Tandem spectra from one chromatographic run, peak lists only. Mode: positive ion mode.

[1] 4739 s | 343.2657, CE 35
149.022 | 2; 307.302 | 5; 325.275 | 100

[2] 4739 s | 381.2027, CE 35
244.246 | 4; 245.273 | 15; 248.951 | 4; 279.219 | 3; 289.937 | 3; 293.051 | 3; 307.144 | 3; 323.385 | 4; 337.251 | 3; 363.321 | 100

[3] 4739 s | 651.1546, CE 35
271.071 | 100; 272.050 | 95; 434.118 | 10; 476.131 | 6; 502.192 | 3; 519.039 | 22; 520.106 | 100; 565.997 | 12; 569.061 | 3; 633.969 | 5

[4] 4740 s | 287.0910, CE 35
201.007 | 3; 202.019 | 5; 203.014 | 100

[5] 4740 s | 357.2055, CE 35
165.020 | 8; 217.106 | 4; 245.158 | 4; 257.042 | 4; 269.090 | 5; 296.332 | 5; 315.268 | 6; 329.334 | 4; 338.328 | 91; 339.368 | 100

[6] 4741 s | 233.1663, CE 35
93.024 | 3; 104.949 | 11; 110.979 | 100; 123.006 | 32; 215.091 | 3

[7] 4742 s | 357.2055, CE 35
165.107 | 8; 257.141 | 3; 283.054 | 6; 296.372 | 4; 297.287 | 3; 311.232 | 3; 321.047 | 5; 325.177 | 7; 338.386 | 74; 339.400 | 100

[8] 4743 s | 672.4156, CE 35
365.096 | 19; 450.677 | 16; 468.314 | 33; 478.999 | 18; 520.176 | 20; 587.281 | 84; 629.629 | 17; 631.123 | 16; 637.412 | 22; 654.613 | 100

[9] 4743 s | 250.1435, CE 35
136.071 | 47; 137.972 | 21; 162.036 | 39; 174.168 | 20; 190.067 | 21; 191.162 | 25; 208.239 | 49; 209.126 | 21; 232.005 | 100; 233.157 | 21

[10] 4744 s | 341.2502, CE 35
135.111 | 3; 148.988 | 33; 175.020 | 3; 177.065 | 6; 191.047 | 16; 217.172 | 6; 243.143 | 34; 247.147 | 4; 285.120 | 5; 323.204 | 100

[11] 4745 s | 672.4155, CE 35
312.995 | 28; 330.704 | 60; 475.161 | 61; 550.178 | 33; 611.996 | 33; 629.425 | 100; 637.080 | 61; 650.756 | 42; 654.569 | 72; 655.356 | 31

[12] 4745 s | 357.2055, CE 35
145.076 | 4; 150.908 | 4; 165.039 | 8; 191.240 | 4; 299.171 | 4; 311.282 | 5; 325.318 | 3; 338.372 | 100; 339.308 | 98; 340.113 | 3

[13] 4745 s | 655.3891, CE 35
229.121 | 35; 240.902 | 29; 273.193 | 26; 313.014 | 15; 322.972 | 15; 327.132 | 14; 353.087 | 14; 567.559 | 23; 636.900 | 100; 639.255 | 19

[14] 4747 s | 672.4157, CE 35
330.947 | 50; 475.121 | 51; 567.511 | 29; 568.998 | 30; 594.431 | 49; 629.281 | 60; 637.262 | 47; 653.960 | 100; 654.619 | 38; 655.225 | 47

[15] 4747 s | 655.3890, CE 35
273.095 | 86; 347.155 | 41; 453.065 | 51; 489.103 | 74; 491.055 | 85; 523.265 | 72; 525.274 | 70; 618.956 | 43; 636.640 | 87; 637.309 | 100

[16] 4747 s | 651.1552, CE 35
271.064 | 100; 403.145 | 3; 433.125 | 6; 475.124 | 4; 519.170 | 67; 565.051 | 6

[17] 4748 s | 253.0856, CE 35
129.079 | 8; 150.935 | 100; 166.952 | 4; 185.055 | 5; 197.142 | 5; 209.032 | 3; 217.261 | 5; 225.118 | 13; 235.021 | 23; 238.166 | 14

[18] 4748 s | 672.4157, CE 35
292.792 | 30; 385.169 | 28; 399.367 | 28; 435.989 | 25; 539.232 | 31; 561.484 | 24; 584.936 | 40; 586.968 | 77; 593.232 | 36; 629.167 | 100

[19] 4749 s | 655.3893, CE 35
205.107 | 12; 260.888 | 12; 280.983 | 11; 311.176 | 15; 447.970 | 15; 475.097 | 13; 541.630 | 18; 550.992 | 12; 636.714 | 37; 637.500 | 100

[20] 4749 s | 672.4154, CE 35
293.080 | 49; 324.166 | 22; 374.009 | 17; 543.332 | 31; 587.116 | 50; 626.927 | 20; 629.299 | 100; 643.088 | 22; 654.982 | 33; 655.678 | 37

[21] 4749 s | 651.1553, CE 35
271.069 | 100; 433.099 | 5; 475.086 | 3; 519.163 | 55; 565.121 | 5

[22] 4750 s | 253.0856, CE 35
129.059 | 14; 150.967 | 100; 178.997 | 5; 195.196 | 4; 207.193 | 3; 211.077 | 3; 217.085 | 3; 225.112 | 10; 235.071 | 16; 238.046 | 16

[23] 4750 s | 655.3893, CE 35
241.236 | 34; 563.845 | 25; 578.021 | 29; 584.155 | 26; 594.311 | 39; 596.388 | 30; 612.180 | 48; 637.889 | 82; 638.911 | 100; 639.839 | 48

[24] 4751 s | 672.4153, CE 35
293.160 | 71; 332.261 | 39; 413.264 | 39; 457.285 | 53; 587.210 | 50; 599.404 | 56; 637.892 | 52; 655.175 | 100; 655.885 | 43; 658.714 | 47

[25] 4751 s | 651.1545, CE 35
271.051 | 100; 433.037 | 4; 475.151 | 3; 519.153 | 65; 565.137 | 7

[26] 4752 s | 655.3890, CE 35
286.192 | 35; 365.161 | 26; 471.355 | 39; 495.673 | 30; 521.566 | 39; 524.255 | 49; 580.272 | 31; 596.254 | 28; 637.842 | 100; 638.454 | 32

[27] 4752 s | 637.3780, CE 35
313.271 | 100; 331.112 | 3; 341.219 | 3; 355.180 | 2; 385.250 | 3; 409.347 | 3; 438.982 | 13; 456.657 | 4; 457.376 | 50; 475.232 | 12

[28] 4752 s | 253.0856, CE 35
129.001 | 9; 150.980 | 100; 169.069 | 2; 197.070 | 8; 211.148 | 3; 225.199 | 12; 234.198 | 3; 235.143 | 15; 238.015 | 14; 239.160 | 2

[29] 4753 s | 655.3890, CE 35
304.338 | 50; 328.020 | 42; 369.741 | 39; 470.112 | 40; 475.016 | 40; 491.541 | 41; 611.409 | 40; 620.932 | 52; 637.782 | 86; 638.388 | 100

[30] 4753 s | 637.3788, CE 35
201.144 | 2; 301.022 | 2; 313.295 | 100; 385.047 | 4; 421.343 | 2; 438.719 | 6; 439.367 | 8; 457.231 | 57; 475.123 | 12; 619.251 | 5

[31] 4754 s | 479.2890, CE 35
337.290 | 86; 417.218 | 4; 461.273 | 100

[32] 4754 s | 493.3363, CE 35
242.264 | 44; 296.183 | 40; 313.127 | 51; 331.322 | 29; 379.394 | 24; 433.234 | 37; 435.437 | 52; 475.335 | 100; 476.118 | 35; 484.809 | 24

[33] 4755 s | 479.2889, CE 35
245.284 | 2; 263.293 | 4; 307.363 | 2; 337.312 | 89; 417.156 | 4; 435.502 | 2; 461.139 | 100

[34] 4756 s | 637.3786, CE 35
201.135 | 3; 313.373 | 100; 385.256 | 5; 397.150 | 3; 409.387 | 6; 421.365 | 3; 439.293 | 11; 457.288 | 66; 475.146 | 15; 619.202 | 6

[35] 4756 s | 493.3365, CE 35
243.204 | 56; 268.191 | 48; 313.217 | 44; 325.217 | 54; 380.179 | 55; 433.136 | 54; 435.248 | 48; 457.275 | 53; 475.194 | 100; 476.233 | 39

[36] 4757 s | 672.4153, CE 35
293.163 | 5; 347.223 | 57; 347.910 | 14; 428.400 | 5; 509.360 | 5; 593.313 | 100; 593.939 | 42; 607.322 | 7; 615.393 | 5; 657.506 | 5

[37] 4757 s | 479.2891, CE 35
263.236 | 4; 307.289 | 2; 337.252 | 85; 417.020 | 4; 461.171 | 100

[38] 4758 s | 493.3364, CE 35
188.989 | 27; 270.978 | 27; 293.200 | 21; 307.316 | 28; 347.654 | 22; 377.244 | 27; 419.486 | 30; 435.459 | 27; 457.425 | 28; 475.330 | 100

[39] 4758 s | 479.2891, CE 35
263.146 | 2; 337.403 | 12; 338.340 | 78; 418.176 | 5; 462.179 | 100; 463.276 | 4

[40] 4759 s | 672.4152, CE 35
266.200 | 5; 347.335 | 81; 366.874 | 2; 479.083 | 2; 509.537 | 2; 512.491 | 14; 592.837 | 3; 593.561 | 100; 636.590 | 2; 656.160 | 5

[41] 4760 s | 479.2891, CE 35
337.408 | 10; 338.316 | 73; 418.280 | 6; 462.231 | 100; 463.132 | 2

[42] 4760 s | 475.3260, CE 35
239.128 | 3; 257.256 | 2; 271.073 | 22; 313.243 | 100; 355.204 | 2; 383.232 | 3; 385.240 | 3; 439.046 | 4; 457.365 | 19

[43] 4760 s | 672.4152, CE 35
266.140 | 9; 338.309 | 4; 347.354 | 100; 512.759 | 28; 588.445 | 10; 593.327 | 88; 593.962 | 47; 616.123 | 4; 656.201 | 6; 657.289 | 11

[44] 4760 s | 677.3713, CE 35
347.203 | 2; 365.241 | 6; 421.143 | 3; 515.365 | 100; 516.383 | 11

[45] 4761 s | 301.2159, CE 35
185.119 | 3; 213.088 | 3; 225.115 | 24; 227.138 | 6; 241.225 | 3; 243.124 | 27; 265.219 | 18; 269.243 | 3; 283.156 | 100; 286.065 | 17

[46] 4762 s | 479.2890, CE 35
338.394 | 76; 418.128 | 4; 462.206 | 100

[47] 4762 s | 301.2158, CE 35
209.176 | 4; 213.062 | 3; 225.186 | 24; 227.152 | 6; 241.231 | 4; 243.111 | 27; 265.184 | 17; 269.203 | 3; 283.275 | 100; 286.090 | 14

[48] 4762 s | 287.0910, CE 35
200.968 | 3; 202.933 | 100

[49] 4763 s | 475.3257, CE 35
200.910 | 2; 238.942 | 4; 257.209 | 3; 271.055 | 49; 313.303 | 100; 355.177 | 3; 385.357 | 3; 421.252 | 2; 439.112 | 3; 457.364 | 27

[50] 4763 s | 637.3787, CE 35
313.377 | 75; 314.352 | 100; 439.430 | 10; 440.091 | 24; 457.176 | 17; 458.381 | 76; 475.392 | 10; 476.208 | 15; 620.335 | 10; 621.421 | 9

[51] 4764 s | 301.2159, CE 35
185.085 | 4; 209.154 | 3; 225.217 | 29; 227.149 | 8; 241.146 | 4; 243.156 | 29; 265.115 | 17; 269.164 | 4; 283.178 | 100; 286.092 | 16

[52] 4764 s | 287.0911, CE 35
200.996 | 4; 202.993 | 100

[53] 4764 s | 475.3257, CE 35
271.090 | 55; 313.337 | 100; 355.050 | 2; 383.359 | 4; 385.000 | 7; 439.119 | 5; 457.201 | 29

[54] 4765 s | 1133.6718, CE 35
405.121 | 40; 681.390 | 43; 841.260 | 100; 869.391 | 54; 971.561 | 83; 1034.334 | 44; 1059.054 | 67; 1114.406 | 72

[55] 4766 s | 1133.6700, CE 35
615.060 | 90; 767.635 | 40; 781.054 | 25; 963.870 | 100; 971.357 | 63

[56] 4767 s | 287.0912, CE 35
200.990 | 3; 202.173 | 8; 203.005 | 100

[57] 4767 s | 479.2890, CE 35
337.263 | 15; 339.392 | 44; 419.022 | 3; 421.230 | 3; 463.155 | 100

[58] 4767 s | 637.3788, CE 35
208.004 | 7; 313.224 | 70; 314.300 | 100; 410.048 | 9; 440.160 | 18; 457.310 | 28; 458.298 | 80; 476.043 | 25; 620.510 | 19; 621.225 | 10

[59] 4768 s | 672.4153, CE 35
251.134 | 19; 331.015 | 91; 475.208 | 78; 492.866 | 30; 515.265 | 29; 611.398 | 30; 612.292 | 39; 637.045 | 100; 639.979 | 28; 654.355 | 94

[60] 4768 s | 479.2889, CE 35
337.228 | 10; 338.339 | 8; 339.397 | 54; 419.356 | 3; 421.322 | 2; 461.300 | 3; 463.155 | 100

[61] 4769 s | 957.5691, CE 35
336.991 | 11; 479.251 | 100; 525.701 | 11; 709.360 | 7; 735.514 | 6; 855.832 | 8; 895.354 | 9; 897.558 | 4; 937.304 | 13; 939.485 | 5

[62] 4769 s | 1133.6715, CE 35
793.490 | 23; 971.775 | 100; 1044.950 | 52; 1087.427 | 21; 1115.180 | 75

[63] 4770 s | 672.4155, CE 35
238.229 | 16; 313.289 | 18; 331.030 | 52; 373.288 | 25; 475.377 | 37; 587.187 | 39; 626.693 | 28; 637.474 | 54; 654.677 | 100; 655.311 | 22

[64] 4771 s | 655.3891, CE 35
256.176 | 16; 307.262 | 19; 341.987 | 20; 423.335 | 18; 457.000 | 15; 493.300 | 21; 513.620 | 41; 581.520 | 26; 637.210 | 100; 638.363 | 14

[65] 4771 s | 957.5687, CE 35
337.344 | 9; 461.942 | 7; 479.117 | 100; 491.082 | 13; 532.989 | 10; 763.318 | 15; 795.203 | 11; 876.998 | 8; 895.495 | 11; 926.837 | 14

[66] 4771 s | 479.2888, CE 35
265.099 | 2; 309.073 | 2; 337.360 | 16; 339.296 | 50; 418.472 | 3; 419.210 | 2; 423.448 | 2; 461.227 | 4; 463.178 | 100

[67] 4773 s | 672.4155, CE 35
323.368 | 55; 331.079 | 100; 352.917 | 38; 475.458 | 61; 492.367 | 47; 587.012 | 100; 629.096 | 48; 637.045 | 94; 654.460 | 61; 655.092 | 79

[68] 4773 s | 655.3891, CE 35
273.256 | 23; 313.187 | 27; 455.296 | 20; 491.169 | 20; 521.207 | 24; 541.967 | 35; 551.317 | 25; 593.336 | 59; 636.809 | 100; 637.699 | 70

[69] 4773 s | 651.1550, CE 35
271.029 | 100; 403.109 | 3; 433.086 | 5; 475.082 | 4; 519.142 | 61; 565.041 | 5

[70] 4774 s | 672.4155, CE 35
255.247 | 28; 293.196 | 65; 483.216 | 30; 533.402 | 23; 587.249 | 44; 610.986 | 38; 628.803 | 19; 637.226 | 24; 641.165 | 36; 655.236 | 100

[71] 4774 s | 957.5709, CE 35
337.263 | 23; 461.233 | 18; 479.177 | 100; 516.938 | 11; 599.440 | 6; 657.318 | 7; 670.366 | 4; 710.182 | 5; 795.342 | 5; 895.242 | 5

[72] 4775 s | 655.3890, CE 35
539.388 | 23; 551.303 | 22; 564.268 | 16; 595.506 | 16; 602.305 | 26; 609.636 | 22; 619.572 | 23; 623.459 | 15; 636.855 | 100; 637.541 | 34

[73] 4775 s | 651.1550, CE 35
271.108 | 100; 403.267 | 3; 433.058 | 4; 475.235 | 3; 519.109 | 54; 565.144 | 6

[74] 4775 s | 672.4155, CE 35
293.097 | 51; 297.285 | 34; 317.249 | 40; 526.137 | 37; 557.157 | 39; 573.236 | 38; 587.214 | 56; 629.172 | 45; 655.017 | 100; 655.709 | 36

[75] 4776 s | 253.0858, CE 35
123.043 | 3; 128.972 | 10; 150.985 | 100; 193.013 | 3; 197.134 | 8; 208.958 | 3; 211.075 | 4; 225.114 | 16; 235.148 | 14; 238.042 | 17

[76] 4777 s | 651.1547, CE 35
271.078 | 100; 433.068 | 6; 519.095 | 60; 565.150 | 6

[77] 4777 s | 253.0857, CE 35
128.966 | 10; 150.961 | 100; 167.160 | 4; 185.156 | 5; 194.965 | 4; 197.103 | 7; 211.131 | 4; 225.155 | 17; 235.134 | 17; 238.055 | 16

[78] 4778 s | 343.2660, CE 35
307.154 | 4; 325.184 | 100

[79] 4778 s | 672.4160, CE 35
293.140 | 91; 341.390 | 68; 357.292 | 48; 385.166 | 54; 459.086 | 81; 497.289 | 53; 587.242 | 55; 629.115 | 94; 638.571 | 45; 655.095 | 100

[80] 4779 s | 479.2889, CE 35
337.282 | 82; 417.027 | 4; 461.144 | 100

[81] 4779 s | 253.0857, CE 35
102.983 | 3; 128.944 | 9; 151.045 | 100; 166.960 | 6; 185.064 | 3; 197.051 | 9; 211.018 | 3; 225.118 | 12; 235.053 | 23; 238.087 | 18

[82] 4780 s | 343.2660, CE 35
307.327 | 4; 314.392 | 8; 325.281 | 100

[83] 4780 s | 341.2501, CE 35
121.031 | 2; 135.054 | 3; 149.017 | 6; 217.161 | 2; 243.115 | 5; 247.212 | 5; 305.302 | 3; 323.235 | 100

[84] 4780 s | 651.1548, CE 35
271.092 | 96; 272.118 | 91; 404.274 | 5; 433.461 | 5; 434.202 | 6; 476.219 | 8; 519.068 | 29; 520.149 | 100; 566.055 | 7; 633.342 | 3

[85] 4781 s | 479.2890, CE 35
263.176 | 5; 307.307 | 2; 337.314 | 73; 417.172 | 5; 461.141 | 100

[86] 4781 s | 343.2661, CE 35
307.228 | 5; 314.320 | 10; 325.280 | 100

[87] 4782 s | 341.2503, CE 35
121.049 | 3; 135.096 | 3; 149.059 | 6; 175.127 | 2; 191.150 | 3; 217.152 | 3; 243.232 | 5; 247.302 | 3; 305.288 | 3; 323.238 | 100

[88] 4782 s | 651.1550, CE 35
271.092 | 100; 272.149 | 74; 404.170 | 4; 433.318 | 3; 434.081 | 6; 476.218 | 3; 519.388 | 32; 520.157 | 61; 566.169 | 6; 633.782 | 8

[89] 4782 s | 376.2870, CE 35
152.862 | 15; 262.940 | 15; 269.136 | 13; 312.348 | 15; 316.699 | 20; 339.221 | 16; 341.264 | 20; 348.221 | 15; 358.192 | 100; 359.063 | 82

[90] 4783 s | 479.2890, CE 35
263.267 | 4; 337.261 | 78; 417.170 | 5; 461.193 | 100

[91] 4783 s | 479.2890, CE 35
337.241 | 9; 338.300 | 76; 418.180 | 3; 462.227 | 100

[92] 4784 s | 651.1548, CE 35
271.047 | 95; 272.209 | 94; 434.046 | 8; 476.162 | 3; 502.137 | 3; 519.078 | 21; 520.169 | 100; 566.136 | 7; 633.763 | 6; 634.599 | 2

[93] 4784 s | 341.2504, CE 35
121.045 | 2; 134.971 | 3; 149.022 | 7; 191.160 | 3; 243.135 | 4; 247.231 | 4; 305.278 | 3; 323.261 | 100

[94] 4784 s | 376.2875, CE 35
228.109 | 21; 283.302 | 24; 313.239 | 48; 316.864 | 34; 323.081 | 19; 335.888 | 24; 340.288 | 32; 349.229 | 57; 358.003 | 100; 358.998 | 94

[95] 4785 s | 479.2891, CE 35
337.301 | 8; 338.325 | 72; 418.136 | 3; 462.129 | 100

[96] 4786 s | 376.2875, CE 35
123.164 | 22; 264.299 | 24; 290.278 | 26; 313.367 | 51; 341.090 | 25; 347.752 | 21; 349.057 | 21; 357.298 | 34; 358.222 | 100; 359.039 | 31

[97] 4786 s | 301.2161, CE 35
225.191 | 16; 227.101 | 5; 241.137 | 3; 243.268 | 24; 265.222 | 13; 269.159 | 6; 273.200 | 3; 283.176 | 100; 286.134 | 32; 287.138 | 5

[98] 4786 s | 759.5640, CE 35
263.257 | 45; 395.227 | 49; 409.351 | 67; 417.195 | 61; 421.098 | 57; 503.756 | 69; 568.426 | 48; 597.265 | 100; 702.882 | 45; 741.517 | 51

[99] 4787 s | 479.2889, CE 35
338.331 | 73; 418.091 | 6; 462.238 | 100

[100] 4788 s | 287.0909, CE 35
143.000 | 6; 145.069 | 7; 201.031 | 4; 202.035 | 5; 202.994 | 100; 215.053 | 2; 269.145 | 3

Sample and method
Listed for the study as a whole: Petroselinum crispum, blank sample
MS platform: LTQ-FT (Thermo Fisher Scientific)
Sample: tissue: shoot; treatment: greenhouse grown, 15N labeled; cultivar: Paramount; organism: Petroselinum crispum
Title: LC-MS analysis of parsley
